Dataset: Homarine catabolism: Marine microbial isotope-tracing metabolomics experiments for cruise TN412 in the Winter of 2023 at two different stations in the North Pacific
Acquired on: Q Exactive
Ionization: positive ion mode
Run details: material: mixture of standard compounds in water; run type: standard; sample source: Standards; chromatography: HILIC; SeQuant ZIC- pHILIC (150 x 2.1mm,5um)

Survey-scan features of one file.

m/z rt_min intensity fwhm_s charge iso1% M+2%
225.021 23.31 2.5e5 562 - - -
125.038 23.32 1.5e6 863 - - -
95.086 23.34 3.2e5 49 - - -
140.004 23.34 2.4e5 13 - - -
166.046 23.38 5.2e5 140 - - -
118.035 23.38 3.7e5 15 - - -
95.050 23.51 6.2e5 36 - - -
118.035 23.54 4.1e5 12 - - -
95.050 23.65 5.8e5 4 - - -
118.035 23.68 4.6e5 9 - - -
103.087 23.72 3.3e5 6 - - -
98.072 23.74 6.2e5 22 1 4 -
101.071 23.75 2.5e5 16 - - -
84.012 23.83 3.2e5 11 - - -
101.071 23.91 2.9e5 5 - - -
118.035 23.92 4.6e5 13 - - -
103.087 23.99 3.5e5 20 1 5 -
132.966 23.99 2.6e5 63 - - -
98.072 24.00 4.3e5 7 - - -
114.092 24.05 5.7e5 371 - - -
116.002 24.11 3.3e5 18 - - -
85.077 24.19 1.4e6 12 - - -
119.082 24.19 5.5e5 8 1 4 -
103.087 24.21 6.9e5 9 1 5 -
98.072 24.21 5.7e5 10 1 4 -
87.092 24.21 4.0e5 8 - - -
126.103 24.21 3.0e5 9 1 7 -
111.092 24.21 2.6e5 7 - - -
82.538 24.24 6.9e5 117 - - -
97.992 24.29 2.4e6 589 - - -
116.002 24.29 3.6e5 5 - - -
141.051 24.30 2.9e6 701 1 12 15
94.046 24.30 6.8e5 20 - - -
114.092 24.30 5.7e5 48 - - -
118.035 24.30 5.5e5 22 1 9 -
84.012 24.33 3.3e5 28 - - -
111.092 24.35 2.4e5 4 - - -
98.072 24.36 4.0e5 10 - - -
132.966 24.38 3.3e5 43 - - -
88.076 24.38 3.0e5 66 1 7 -
118.035 24.39 5.8e5 7 - - -
116.002 24.39 3.5e5 38 - - -
100.025 24.41 3.2e6 128 - - -
102.022 24.41 5.2e5 123 - - -
82.014 24.42 2.1e6 196 - - -
61.040 24.49 8.4e5 95 - - -
95.050 24.55 1.1e6 78 1 7 -
212.074 24.55 2.6e5 73 - - -
74.097 24.56 4.9e5 21 - - -
228.069 24.58 2.5e5 120 - - -
118.065 24.59 1.7e6 847 1 9 -
231.116 24.61 2.5e6 117 - - -
60.045 24.61 9.6e5 76 - - -
93.022 24.67 2.4e5 55 - - -
88.076 24.75 2.8e5 17 1 6 -
104.071 24.75 2.4e5 41 - - -
93.022 24.78 2.4e5 13 - - -
232.120 24.79 2.8e5 116 - - -
94.045 24.84 6.3e5 25 - - -
84.056 24.84 2.6e5 11 - - -
96.958 24.84 2.5e5 17 - - -
74.061 24.85 2.3e6 25 1 4 -
103.087 24.85 9.6e5 15 1 5 -
75.056 24.85 7.8e5 80 - - -
87.056 24.85 2.7e5 31 - - -
76.040 24.85 2.6e5 11 - - -
113.071 24.85 2.5e5 26 - - -
88.076 24.87 2.8e5 11 - - -
119.082 24.88 8.4e5 15 - - -
101.071 24.88 6.3e5 25 - - -
85.077 24.90 1.7e6 23 - - -
98.072 24.90 6.0e5 25 - - -
126.103 24.90 3.1e5 12 1 6 -
214.089 24.95 2.7e7 117 1 11 4
158.027 24.95 2.0e6 116 - - -
141.000 24.95 8.8e5 117 1 6 5
122.006 24.95 6.6e5 20 - - -
118.035 24.95 4.4e5 7 - - -
96.958 24.95 3.0e5 6 - - -
